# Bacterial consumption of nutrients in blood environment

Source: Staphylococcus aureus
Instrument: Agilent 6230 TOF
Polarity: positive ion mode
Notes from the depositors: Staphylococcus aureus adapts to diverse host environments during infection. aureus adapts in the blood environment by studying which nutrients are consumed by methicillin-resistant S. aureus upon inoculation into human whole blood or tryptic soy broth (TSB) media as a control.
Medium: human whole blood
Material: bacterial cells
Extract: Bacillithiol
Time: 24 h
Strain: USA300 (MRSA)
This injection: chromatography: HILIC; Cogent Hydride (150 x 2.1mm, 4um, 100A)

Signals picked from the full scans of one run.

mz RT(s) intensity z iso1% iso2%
196.092 941 1.5e4 - - -
185.600 941 7.9e3 - - -
127.034 942 5.4e4 - - -
252.021 942 1.5e4 - - -
76.034 943 2.2e4 - - -
184.550 943 1.5e4 - - -
232.104 943 1.3e4 - - -
221.561 943 1.2e4 - - -
179.541 943 1.1e4 - - -
145.007 943 7.8e3 - - -
389.034 943 7.7e3 - - -
203.063 944 2.4e4 - - -
252.989 944 1.7e4 - - -
92.067 944 1.6e4 - - -
313.996 944 1.5e4 - - -
171.077 944 1.2e4 - - -
132.073 945 2.7e4 - - -
272.967 945 1.1e4 - - -
305.117 945 1.1e4 - - -
221.068 946 1.7e4 - - -
56.976 946 1.6e4 - - -
205.052 946 1.6e4 - - -
248.091 946 1.5e4 - - -
121.555 946 9.6e3 - - -
345.015 946 8.1e3 - - -
204.545 946 8.0e3 - - -
109.537 946 8.0e3 - - -
302.130 946 7.8e3 - - -
241.101 947 3.6e4 - - -
228.099 947 3.2e4 - - -
262.099 947 1.4e4 - - -
175.030 947 1.3e4 - - -
216.078 947 1.0e4 - - -
219.057 947 8.9e3 - - -
362.988 947 8.7e3 - - -
227.098 948 4.8e4 - - -
215.105 948 1.8e4 - - -
170.071 948 1.3e4 - - -
147.006 948 9.6e3 - - -
321.028 948 9.1e3 - - -
327.077 948 8.6e3 - - -
302.971 949 1.4e4 - - -
149.578 949 1.2e4 - - -
310.058 949 1.1e4 - - -
237.102 950 1.7e4 - - -
200.029 950 1.4e4 - - -
337.053 950 1.2e4 - - -
172.085 950 1.1e4 - - -
113.045 950 1.0e4 - - -
208.561 950 9.0e3 - - -
222.106 951 1.2e4 - - -
272.089 951 1.2e4 - - -
291.096 951 1.1e4 - - -
276.083 951 9.5e3 - - -
319.140 951 7.8e3 - - -
142.073 952 1.0e4 - - -
182.095 953 2.0e4 - - -
192.049 953 1.7e4 - - -
273.077 953 1.1e4 - - -
305.112 954 1.3e4 - - -
285.090 954 1.2e4 - - -
319.135 954 7.8e3 - - -
229.115 955 2.4e4 - - -
236.097 955 9.2e3 - - -
394.994 955 8.7e3 - - -
293.108 956 2.0e4 - - -
287.084 957 1.3e4 - - -
178.118 957 1.0e4 - - -
352.960 957 9.3e3 - - -
315.031 958 1.0e4 - - -
132.079 959 2.4e4 - - -
276.993 959 9.6e3 - - -
303.094 960 1.5e4 - - -
115.081 960 1.4e4 - - -
216.072 960 1.0e4 - - -
142.072 960 9.8e3 - - -
199.015 961 3.8e4 - - -
235.084 961 1.2e4 - - -
104.059 962 8.9e3 - - -
232.102 963 1.1e4 - - -
291.094 963 1.1e4 - - -
362.980 963 9.2e3 - - -
255.120 964 2.7e4 - - -
171.072 964 1.2e4 - - -
327.084 965 8.7e3 - - -
233.068 966 2.1e4 - - -
337.051 966 1.3e4 - - -
216.077 966 8.8e3 - - -
241.100 967 3.6e4 - - -
307.106 968 1.8e4 - - -
337.054 968 1.4e4 - - -
182.092 969 1.8e4 - - -
307.109 969 1.6e4 - - -
185.600 971 9.2e3 - - -
413.225 971 8.3e3 - - -
196.093 972 1.4e4 - - -
165.005 972 7.7e3 - - -
159.011 974 3.2e4 - - -
246.063 974 2.5e4 - - -
182.096 975 1.9e4 - - -
236.089 975 8.9e3 - - -
232.105 977 1.2e4 - - -
178.122 978 9.9e3 - - -
276.082 978 9.1e3 - - -
203.059 979 2.0e4 - - -
215.105 979 1.7e4 - - -
285.097 979 1.2e4 - - -
294.016 980 1.2e4 - - -
142.070 980 1.1e4 - - -
272.094 980 1.1e4 - - -
252.992 980 1.0e4 - - -
273.077 981 1.1e4 - - -
185.596 982 9.2e3 - - -
362.981 983 8.6e3 - - -
277.097 984 8.8e3 - - -
171.074 985 1.3e4 - - -
302.974 985 1.1e4 - - -
216.078 985 9.0e3 - - -
241.095 986 3.6e4 - - -
399.247 986 7.9e3 - - -
352.958 987 9.5e3 - - -
249.085 987 9.1e3 - - -
132.103 988 1.7e4 - - -
115.046 990 3.3e4 - - -
132.073 990 2.6e4 - - -
285.102 992 1.2e4 - - -
305.112 992 1.2e4 - - -
315.031 993 1.1e4 - - -
251.111 994 1.1e4 - - -
104.058 994 9.1e3 - - -
272.100 995 1.0e4 - - -
113.044 996 9.3e3 - - -
132.080 997 2.7e4 - - -
233.073 997 1.7e4 - - -
172.033 998 1.3e4 - - -
291.093 998 1.1e4 - - -
216.079 998 8.7e3 - - -
232.101 999 1.1e4 - - -
322.191 1000 1.7e4 - - -
278.210 1000 1.6e4 - - -
249.090 1000 1.0e4 - - -
288.112 1001 1.2e4 - - -
165.005 1001 7.8e3 - - -
173.077 1002 4.1e4 - - -
173.032 1002 2.9e4 - - -
200.021 1002 1.9e4 - - -
113.048 1002 9.3e3 - - -
228.099 1003 3.0e4 - - -
248.080 1003 1.3e4 - - -
252.990 1003 9.1e3 - - -
199.077 1004 1.1e4 - - -
295.123 1004 8.6e3 - - -
204.028 1004 8.1e3 - - -
241.090 1005 3.5e4 - - -
132.082 1005 2.6e4 - - -
185.598 1005 1.1e4 - - -
295.129 1005 9.4e3 - - -
104.059 1005 8.9e3 - - -
277.095 1005 8.6e3 - - -
236.108 1006 8.4e3 - - -
251.113 1007 1.2e4 - - -
154.068 1007 8.1e3 - - -
175.036 1008 9.1e3 - - -
276.082 1009 8.7e3 - - -
278.213 1010 1.7e4 - - -
322.185 1010 1.6e4 - - -
285.108 1011 1.3e4 - - -
115.082 1011 1.3e4 - - -
212.096 1011 9.0e3 - - -
76.037 1012 2.0e4 - - -
108.106 1012 1.0e4 - - -
352.957 1013 9.1e3 - - -
233.070 1014 2.0e4 - - -
178.120 1014 9.9e3 - - -
217.114 1015 1.7e4 - - -
279.092 1015 1.3e4 - - -
315.028 1015 1.1e4 - - -
189.062 1015 9.5e3 - - -
172.085 1016 8.8e3 - - -
295.137 1017 1.1e4 - - -
171.077 1018 1.3e4 - - -
270.112 1018 1.2e4 - - -
173.066 1019 4.3e4 - - -
132.080 1019 2.7e4 - - -
262.087 1019 1.1e4 - - -
192.053 1020 1.5e4 - - -
262.091 1020 1.3e4 - - -
216.079 1020 9.9e3 - - -
277.101 1020 9.7e3 - - -
236.114 1021 8.5e3 - - -
321.028 1022 9.3e3 - - -
219.057 1022 9.3e3 - - -
147.005 1022 8.3e3 - - -
196.093 1023 1.5e4 - - -
113.050 1024 9.4e3 - - -
249.092 1025 1.2e4 - - -
228.097 1026 2.9e4 - - -
322.185 1026 1.4e4 - - -
205.050 1027 1.3e4 - - -
309.134 1027 8.8e3 - - -
112.553 1028 1.5e4 - - -
200.050 1028 1.4e4 - - -
281.113 1028 7.9e3 - - -
319.135 1028 7.8e3 - - -
200.007 1029 2.1e4 - - -
192.052 1029 1.5e4 - - -
268.125 1029 8.7e3 - - -
228.100 1030 3.1e4 - - -
315.029 1030 1.1e4 - - -
249.096 1031 1.3e4 - - -
302.974 1031 1.1e4 - - -
281.122 1031 8.5e3 - - -
113.046 1032 9.7e3 - - -
276.992 1032 9.5e3 - - -
160.578 1032 7.9e3 - - -
115.550 1034 8.0e3 - - -
182.096 1035 2.0e4 - - -
293.172 1035 1.3e4 - - -
216.076 1035 9.5e3 - - -
212.101 1035 9.2e3 - - -
277.099 1036 9.9e3 - - -
132.073 1037 2.6e4 - - -
132.102 1037 1.9e4 - - -
172.088 1037 9.4e3 - - -
248.084 1038 1.4e4 - - -
175.040 1038 9.8e3 - - -
132.082 1039 2.7e4 - - -
251.112 1039 1.6e4 - - -
288.109 1039 1.1e4 - - -
276.087 1039 9.8e3 - - -
165.006 1039 8.2e3 - - -
307.112 1040 1.5e4 - - -
362.979 1040 8.5e3 - - -
173.031 1041 2.9e4 - - -
281.119 1041 8.3e3 - - -
268.126 1041 8.2e3 - - -
278.210 1042 1.7e4 - - -
171.082 1042 1.5e4 - - -
337.056 1042 1.2e4 - - -
209.185 1042 8.2e3 - - -
235.094 1044 1.4e4 - - -
321.025 1044 9.3e3 - - -
322.188 1045 1.7e4 - - -
192.055 1045 1.5e4 - - -
295.142 1045 1.4e4 - - -
199.128 1045 8.6e3 - - -
241.089 1046 3.5e4 - - -
299.095 1046 8.0e3 - - -
216.077 1047 9.6e3 - - -
215.108 1049 2.2e4 - - -
327.076 1049 9.5e3 - - -
142.070 1050 1.1e4 - - -
178.118 1050 9.7e3 - - -
280.161 1050 9.0e3 - - -
189.061 1050 8.9e3 - - -
221.108 1051 2.4e4 - - -
276.088 1051 8.8e3 - - -
234.104 1051 8.1e3 - - -
316.976 1051 7.8e3 - - -
233.074 1052 1.8e4 - - -
273.077 1053 1.1e4 - - -
216.084 1053 9.3e3 - - -
104.060 1053 9.1e3 - - -
279.096 1054 1.3e4 - - -
291.097 1054 1.1e4 - - -
321.031 1054 9.8e3 - - -
319.137 1055 8.8e3 - - -
268.124 1055 8.4e3 - - -
199.127 1055 8.1e3 - - -
266.107 1056 7.8e3 - - -
195.098 1057 4.1e4 - - -
132.080 1057 2.9e4 - - -
192.058 1057 1.5e4 - - -
252.991 1057 1.0e4 - - -
175.039 1057 9.1e3 - - -
313.158 1057 8.2e3 - - -
285.109 1058 1.5e4 - - -
172.085 1058 1.1e4 - - -
362.978 1058 8.1e3 - - -
182.095 1060 1.9e4 - - -
171.087 1060 1.8e4 - - -
337.055 1060 1.3e4 - - -
233.072 1061 1.8e4 - - -
212.102 1061 9.7e3 - - -
145.006 1061 7.7e3 - - -
173.077 1063 4.4e4 - - -
232.101 1064 1.5e4 - - -
272.098 1064 1.2e4 - - -
251.118 1065 2.5e4 - - -
248.080 1065 1.3e4 - - -
236.116 1065 1.1e4 - - -
254.106 1065 9.5e3 - - -
170.074 1066 1.5e4 - - -
276.990 1066 9.4e3 - - -
252.992 1066 9.0e3 - - -
173.032 1067 2.9e4 - - -
185.597 1067 1.1e4 - - -
178.123 1067 1.0e4 - - -
154.070 1067 7.8e3 - - -
307.108 1069 1.4e4 - - -
142.069 1069 1.2e4 - - -
280.174 1069 1.1e4 - - -
281.123 1070 1.0e4 - - -
172.088 1070 9.8e3 - - -
313.159 1070 9.5e3 - - -
327.077 1070 8.7e3 - - -
223.098 1071 2.0e4 - - -
279.099 1071 1.2e4 - - -
321.028 1071 8.7e3 - - -
175.040 1071 8.5e3 - - -
235.100 1072 1.4e4 - - -
248.085 1072 1.4e4 - - -
249.103 1073 1.7e4 - - -
224.104 1074 7.9e3 - - -
147.001 1075 9.5e3 - - -
299.093 1075 8.4e3 - - -
145.007 1075 8.2e3 - - -
115.081 1076 1.3e4 - - -
130.536 1077 9.0e3 - - -
171.089 1078 2.1e4 - - -
192.056 1078 1.4e4 - - -
240.124 1078 8.9e3 - - -
319.140 1078 8.4e3 - - -
241.089 1079 3.5e4 - - -
200.007 1079 2.1e4 - - -
200.051 1079 1.4e4 - - -
234.113 1079 1.2e4 - - -
178.119 1079 9.9e3 - - -
281.119 1079 9.9e3 - - -
297.133 1079 8.7e3 - - -
316.995 1079 7.7e3 - - -
170.075 1080 1.5e4 - - -
234.108 1080 1.1e4 - - -
310.058 1080 1.1e4 - - -
268.125 1080 9.4e3 - - -
216.081 1081 9.2e3 - - -
254.111 1081 9.2e3 - - -
266.108 1081 8.2e3 - - -
322.185 1082 1.6e4 - - -
278.206 1082 1.6e4 - - -
277.103 1082 1.1e4 - - -
302.972 1082 1.1e4 - - -
236.114 1082 9.7e3 - - -
276.991 1082 9.2e3 - - -
337.053 1083 1.3e4 - - -
293.115 1084 1.8e4 - - -
293.172 1085 1.3e4 - - -
133.559 1085 8.6e3 - - -
316.978 1085 7.7e3 - - -
173.031 1086 3.0e4 - - -
315.029 1086 1.2e4 - - -
362.982 1086 8.8e3 - - -
299.088 1086 8.0e3 - - -
196.096 1088 1.6e4 - - -
272.100 1088 1.1e4 - - -
256.114 1088 8.0e3 - - -
233.075 1089 1.9e4 - - -
189.061 1089 9.1e3 - - -
200.007 1091 2.2e4 - - -
170.071 1091 1.4e4 - - -
236.103 1092 9.9e3 - - -
276.095 1092 8.7e3 - - -
200.015 1093 2.2e4 - - -
280.171 1093 1.1e4 - - -
319.136 1093 8.8e3 - - -
321.030 1093 8.6e3 - - -
173.077 1094 4.3e4 - - -
233.077 1094 1.7e4 - - -
272.098 1094 1.2e4 - - -
252.992 1094 8.9e3 - - -
281.122 1095 1.1e4 - - -
313.156 1095 8.9e3 - - -
327.075 1095 8.5e3 - - -
173.069 1096 4.2e4 - - -
279.102 1096 1.3e4 - - -
199.081 1096 1.2e4 - - -
268.124 1096 1.1e4 - - -
316.976 1096 7.8e3 - - -
248.086 1097 1.4e4 - - -
337.054 1097 1.2e4 - - -
132.080 1098 2.8e4 - - -
192.062 1098 1.4e4 - - -
240.125 1098 8.7e3 - - -
200.051 1099 1.4e4 - - -
199.127 1100 8.7e3 - - -
176.043 1101 1.1e4 - - -
172.086 1101 8.8e3 - - -
210.100 1102 2.4e4 - - -
235.100 1102 1.5e4 - - -
189.058 1102 1.1e4 - - -
276.991 1102 8.9e3 - - -
204.030 1102 8.0e3 - - -
195.099 1103 3.9e4 - - -
195.097 1104 4.0e4 - - -
307.113 1104 1.6e4 - - -
281.127 1104 1.2e4 - - -
313.159 1104 1.0e4 - - -
224.105 1104 8.3e3 - - -
145.005 1104 7.9e3 - - -
241.090 1105 3.5e4 - - -
